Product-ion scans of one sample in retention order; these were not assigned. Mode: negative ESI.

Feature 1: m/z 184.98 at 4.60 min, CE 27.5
{"mz_array": [57.03, 69.01, 79.19, 89.04, 89.76, 91.94, 96.95, 98.06, 101.22, 102.00, 109.11, 111.01, 113.95, 114.94, 120.80, 123.06, 123.97, 127.02, 139.79, 140.98, 142.14, 143.04, 149.13, 152.46, 153.13, 155.00, 156.27, 157.02, 164.11, 166.05, 167.02, 168.06, 185.06],
 "intensity_array": [2, 10, 1, 43, 5, 4, 21, 1, 8, 6, 5, 4, 1, 27, 3, 5, 10, 5, 31, 100, 3, 5, 2, 4, 10, 23, 6, 2, 4, 17, 84, 3, 42]}

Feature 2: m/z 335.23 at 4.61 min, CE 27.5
{"mz_array": [100.99, 153.14, 159.18, 161.14, 187.18, 193.21, 204.88, 215.10, 217.09, 241.10, 245.07, 253.91, 255.40, 257.07, 263.01, 264.43, 272.09, 273.16, 275.28, 287.42, 289.89, 290.56, 291.28, 292.10, 294.91, 295.76, 299.17, 305.85, 308.39, 316.25, 317.16, 318.22],
 "intensity_array": [3, 1, 2, 3, 11, 2, 1, 4, 1, 1, 1, 1, 1, 9, 1, 1, 3, 10, 27, 1, 6, 3, 3, 2, 100, 3, 4, 1, 1, 6, 21, 3]}

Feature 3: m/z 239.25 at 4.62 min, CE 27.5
{"mz_array": [83.04, 109.13, 110.95, 128.99, 129.95, 137.02, 154.99, 177.14, 195.18, 221.12, 222.04, 223.06],
 "intensity_array": [3, 1, 2, 67, 3, 2, 4, 3, 7, 100, 10, 5]}

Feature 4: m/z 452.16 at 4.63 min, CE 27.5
{"mz_array": [136.03, 137.07, 154.05, 225.30, 283.48, 297.22, 309.14, 379.40, 388.83, 390.30, 407.01, 407.62, 408.29, 409.14, 433.40, 434.28, 435.31],
 "intensity_array": [2, 2, 100, 2, 1, 35, 1, 2, 1, 2, 4, 2, 3, 2, 6, 5, 2]}

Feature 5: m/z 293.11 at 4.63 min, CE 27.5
{"mz_array": [220.29, 221.25, 236.09, 237.16],
 "intensity_array": [2, 34, 100, 1]}

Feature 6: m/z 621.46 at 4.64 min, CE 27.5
{"mz_array": [271.24, 293.17, 305.18, 377.13, 487.37, 488.54, 535.42, 536.39, 556.25, 559.46, 560.47, 563.09, 576.21, 577.55, 603.43, 604.54],
 "intensity_array": [1, 2, 5, 2, 2, 1, 100, 30, 1, 76, 19, 1, 3, 5, 57, 12]}

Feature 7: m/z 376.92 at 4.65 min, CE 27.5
{"mz_array": [293.12, 314.97, 358.82],
 "intensity_array": [4, 100, 8]}

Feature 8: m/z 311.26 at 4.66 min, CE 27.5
{"mz_array": [249.24, 250.23, 267.33, 293.25, 294.21],
 "intensity_array": [100, 15, 2, 42, 7]}

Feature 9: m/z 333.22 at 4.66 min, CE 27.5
{"mz_array": [203.08, 205.10, 206.11, 217.09, 219.12, 231.14, 259.14, 271.14, 276.11, 283.25, 285.15, 286.21, 287.27, 288.24, 314.40, 315.26],
 "intensity_array": [4, 9, 1, 4, 2, 2, 3, 1, 1, 5, 58, 11, 100, 16, 2, 5]}

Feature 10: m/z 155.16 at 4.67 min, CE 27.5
{"mz_array": [96.98, 110.10, 110.98, 111.93, 113.05, 114.07, 124.84, 127.02, 128.06, 136.09, 137.04, 141.05, 146.26, 155.09],
 "intensity_array": [1, 2, 11, 2, 1, 1, 2, 10, 2, 1, 8, 3, 6, 100]}

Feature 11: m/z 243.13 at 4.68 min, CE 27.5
{"mz_array": [125.05, 169.03],
 "intensity_array": [100, 18]}

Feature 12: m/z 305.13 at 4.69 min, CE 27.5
{"mz_array": [249.07, 250.06, 251.21, 261.13, 263.07, 277.10, 278.16, 305.07],
 "intensity_array": [4, 4, 4, 4, 4, 100, 18, 2]}

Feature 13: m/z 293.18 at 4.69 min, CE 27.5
{"mz_array": [193.13, 194.01, 221.23, 236.11, 249.09, 250.22, 264.18],
 "intensity_array": [55, 3, 39, 100, 43, 3, 1]}

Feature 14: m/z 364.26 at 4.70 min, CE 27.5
{"mz_array": [246.17, 247.22, 264.25, 290.16, 291.29, 318.84, 320.20, 321.36, 346.20],
 "intensity_array": [80, 12, 3, 11, 2, 3, 100, 13, 2]}

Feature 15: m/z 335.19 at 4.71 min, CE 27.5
{"mz_array": [149.17, 165.14, 239.09, 271.23, 273.19, 274.25, 288.28, 291.23, 292.35, 294.87, 299.23, 300.30, 317.23, 318.25],
 "intensity_array": [1, 1, 1, 6, 100, 17, 1, 21, 3, 17, 4, 1, 68, 12]}

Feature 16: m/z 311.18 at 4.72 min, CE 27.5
{"mz_array": [188.96, 249.22, 250.24, 266.17, 267.12, 268.12, 291.10, 293.14, 294.25],
 "intensity_array": [1, 100, 18, 2, 4, 3, 1, 59, 10]}

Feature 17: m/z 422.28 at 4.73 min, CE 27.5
{"mz_array": [123.89, 150.92, 191.32, 203.04, 203.99, 216.00, 216.94, 229.00, 231.03, 232.08, 233.07, 256.09, 257.17, 279.32, 314.22, 316.14, 317.20, 349.27, 364.13, 377.38, 378.29, 379.21, 390.28, 392.17, 393.09, 394.13, 395.20, 403.48, 404.62, 405.40, 406.30, 407.18],
 "intensity_array": [41, 4, 1, 15, 2, 1, 1, 3, 3, 22, 3, 45, 8, 2, 2, 100, 20, 1, 3, 3, 4, 3, 1, 4, 1, 1, 1, 3, 4, 6, 3, 2]}

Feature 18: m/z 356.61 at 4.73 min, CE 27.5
{"mz_array": [169.27, 219.00, 237.20, 263.18, 269.26, 271.31, 283.16, 293.36, 294.01, 295.01, 297.12, 311.31, 312.39, 313.33, 314.30, 323.25, 337.20, 339.14, 340.02],
 "intensity_array": [1, 1, 2, 1, 1, 2, 4, 3, 2, 8, 5, 6, 7, 20, 100, 1, 5, 18, 3]}

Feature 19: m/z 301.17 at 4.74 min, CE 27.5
{"mz_array": [227.10, 254.14, 283.16],
 "intensity_array": [100, 1, 2]}

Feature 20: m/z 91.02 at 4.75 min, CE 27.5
{"mz_array": [59.02, 70.92, 89.04, 91.01],
 "intensity_array": [2, 4, 2, 100]}

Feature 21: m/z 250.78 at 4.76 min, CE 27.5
{"mz_array": [86.90, 124.76, 136.69, 137.30, 138.43, 154.51, 161.18, 165.24, 168.04, 175.11, 178.04, 179.01, 180.16, 180.94, 181.91, 187.15, 189.05, 190.93, 193.04, 195.13, 200.23, 204.13, 205.21, 206.33, 206.97, 218.21, 220.13, 223.00, 227.97, 231.84, 233.22, 235.02, 236.10, 249.16, 251.08],
 "intensity_array": [1, 4, 3, 1, 2, 3, 1, 2, 3, 3, 5, 2, 3, 4, 4, 6, 23, 2, 3, 1, 1, 2, 11, 40, 100, 10, 10, 6, 7, 2, 29, 8, 2, 1, 5]}

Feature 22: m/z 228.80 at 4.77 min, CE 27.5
{"mz_array": [110.96, 111.97, 120.99, 122.86, 138.09, 143.07, 166.87, 181.73, 182.89, 184.83, 188.97, 197.07, 199.12, 201.05, 202.19, 206.60, 210.40, 211.03],
 "intensity_array": [1, 2, 1, 2, 2, 1, 7, 2, 2, 48, 100, 2, 2, 2, 2, 1, 2, 10]}

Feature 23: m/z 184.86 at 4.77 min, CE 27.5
{"mz_array": [63.97, 69.11, 83.14, 87.02, 89.11, 92.08, 96.96, 98.01, 99.31, 100.91, 109.03, 110.29, 111.09, 114.91, 121.21, 122.92, 125.88, 127.24, 135.07, 136.41, 139.23, 140.41, 141.04, 142.96, 146.03, 149.04, 151.77, 152.91, 153.78, 155.15, 156.76, 158.05, 159.05, 165.08, 167.04, 185.07],
 "intensity_array": [3, 7, 3, 1, 35, 2, 11, 3, 3, 1, 3, 4, 2, 32, 2, 8, 4, 4, 7, 1, 1, 21, 100, 6, 3, 1, 3, 14, 3, 7, 1, 2, 1, 2, 99, 35]}

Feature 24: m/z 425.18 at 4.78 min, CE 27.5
{"mz_array": [362.96, 381.16, 382.14, 406.06, 407.23],
 "intensity_array": [2, 100, 26, 1, 2]}

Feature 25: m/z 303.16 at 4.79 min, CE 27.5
{"mz_array": [211.06, 217.10, 227.13, 228.04, 231.17, 259.15, 273.22],
 "intensity_array": [3, 2, 2, 4, 100, 15, 1]}

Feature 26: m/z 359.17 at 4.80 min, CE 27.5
{"mz_array": [163.02, 163.99, 177.17, 189.23, 203.14, 204.15, 217.20, 226.90, 231.23, 247.25, 263.35, 271.20, 272.27, 279.29, 281.17, 295.27, 297.18, 298.28, 315.17, 316.23, 323.24, 339.18, 341.21, 342.25],
 "intensity_array": [1, 2, 2, 1, 6, 1, 6, 1, 1, 1, 1, 8, 2, 1, 9, 1, 100, 23, 72, 14, 5, 1, 45, 10]}

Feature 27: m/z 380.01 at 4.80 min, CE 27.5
{"mz_array": [347.97],
 "intensity_array": [100]}

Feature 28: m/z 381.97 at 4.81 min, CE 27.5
{"mz_array": [337.31, 348.94, 349.98],
 "intensity_array": [1, 36, 100]}

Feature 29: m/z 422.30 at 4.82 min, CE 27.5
{"mz_array": [123.87, 150.89, 202.99, 204.22, 229.15, 231.11, 232.13, 256.03, 257.02, 314.22, 316.14, 317.18, 392.31, 404.12, 405.33, 406.29, 407.24],
 "intensity_array": [22, 5, 4, 1, 1, 2, 16, 24, 4, 1, 100, 17, 1, 2, 2, 3, 1]}

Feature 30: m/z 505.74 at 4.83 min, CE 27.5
{"mz_array": [153.01, 180.00, 243.34, 280.12, 304.14, 315.34, 317.11, 318.99, 325.35, 335.54, 343.30, 344.37, 352.04, 357.49, 399.18, 400.39, 401.04, 406.62, 417.39, 432.11, 443.40, 444.32, 445.81, 446.80, 457.23, 459.55, 460.65, 461.56, 462.19, 465.44, 469.15, 473.14, 475.37, 486.17, 487.36, 488.51],
 "intensity_array": [5, 3, 5, 4, 5, 4, 5, 4, 17, 6, 40, 4, 6, 11, 6, 8, 100, 8, 5, 5, 11, 59, 4, 5, 5, 7, 12, 11, 33, 6, 14, 5, 7, 13, 79, 20]}

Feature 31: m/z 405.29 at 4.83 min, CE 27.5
{"mz_array": [131.04, 142.29, 142.97, 149.05, 153.90, 178.95, 183.11, 210.07, 225.17, 226.20, 243.22, 244.23, 263.31, 285.11, 286.10, 287.65, 288.27, 299.16, 306.41, 331.26, 332.26, 333.26, 342.11, 343.56, 358.94, 360.34, 361.69, 362.38, 363.21, 365.64, 372.17, 373.11, 374.30, 386.19, 387.32, 388.32],
 "intensity_array": [2, 2, 7, 2, 3, 5, 2, 2, 100, 11, 13, 2, 2, 5, 8, 3, 41, 2, 6, 3, 19, 2, 5, 2, 2, 12, 31, 71, 2, 4, 2, 2, 7, 12, 41, 11]}

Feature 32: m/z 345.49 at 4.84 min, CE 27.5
{"mz_array": [271.24, 280.44, 281.36, 282.39, 283.46, 300.19, 301.18, 313.29, 324.43, 325.41, 326.43, 327.38],
 "intensity_array": [4, 48, 100, 61, 7, 1, 1, 2, 16, 34, 22, 4]}

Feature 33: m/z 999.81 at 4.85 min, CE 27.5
{"mz_array": [977.48, 980.51, 982.44, 985.36, 986.10],
 "intensity_array": [1, 27, 2, 100, 2]}

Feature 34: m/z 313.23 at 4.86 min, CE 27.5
{"mz_array": [251.25, 252.23, 269.26, 295.18, 296.20],
 "intensity_array": [100, 8, 1, 34, 4]}

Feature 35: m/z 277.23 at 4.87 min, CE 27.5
{"mz_array": [205.21, 206.22, 221.06, 233.17, 234.26],
 "intensity_array": [48, 5, 7, 100, 14]}

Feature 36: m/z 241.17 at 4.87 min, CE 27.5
{"mz_array": [82.97, 99.13, 110.99, 112.09, 113.05, 115.03, 127.05, 128.90, 138.03, 139.06, 140.95, 167.18, 167.96, 168.98, 170.87, 177.66, 180.31, 181.15, 184.56, 193.01, 195.06, 197.10, 197.96, 205.10, 213.80, 219.66, 221.40, 222.19, 223.09, 224.13, 225.15, 241.16],
 "intensity_array": [2, 2, 23, 2, 6, 1, 32, 11, 1, 2, 2, 1, 3, 5, 1, 1, 1, 3, 3, 2, 5, 100, 9, 3, 1, 1, 3, 9, 48, 8, 7, 6]}

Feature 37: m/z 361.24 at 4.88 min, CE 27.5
{"mz_array": [203.20, 245.23, 297.21, 299.23, 300.22, 317.27, 318.34, 325.26, 343.20, 344.28],
 "intensity_array": [1, 1, 2, 100, 17, 23, 5, 3, 43, 8]}

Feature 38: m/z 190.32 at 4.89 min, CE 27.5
{"mz_array": [85.00, 127.10, 131.14, 150.16, 169.10, 190.25],
 "intensity_array": [1, 1, 1, 1, 1, 100]}

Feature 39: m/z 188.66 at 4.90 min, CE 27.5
{"mz_array": [84.07, 126.02, 127.16, 131.13, 143.90, 145.19, 162.89, 169.18, 170.13, 170.96, 188.40],
 "intensity_array": [1, 1, 1, 1, 1, 1, 1, 5, 1, 1, 100]}

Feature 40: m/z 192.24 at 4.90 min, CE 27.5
{"mz_array": [191.19, 192.17],
 "intensity_array": [100, 24]}

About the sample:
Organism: Rattus norvegicus
Acquired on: Thermo Q Exactive Orbitrap
Material: brain tissue
Method: negative mode, reversed phase C18-PFP
Sample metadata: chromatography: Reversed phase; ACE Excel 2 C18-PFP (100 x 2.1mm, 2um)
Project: Cocaine administration and withdrawal
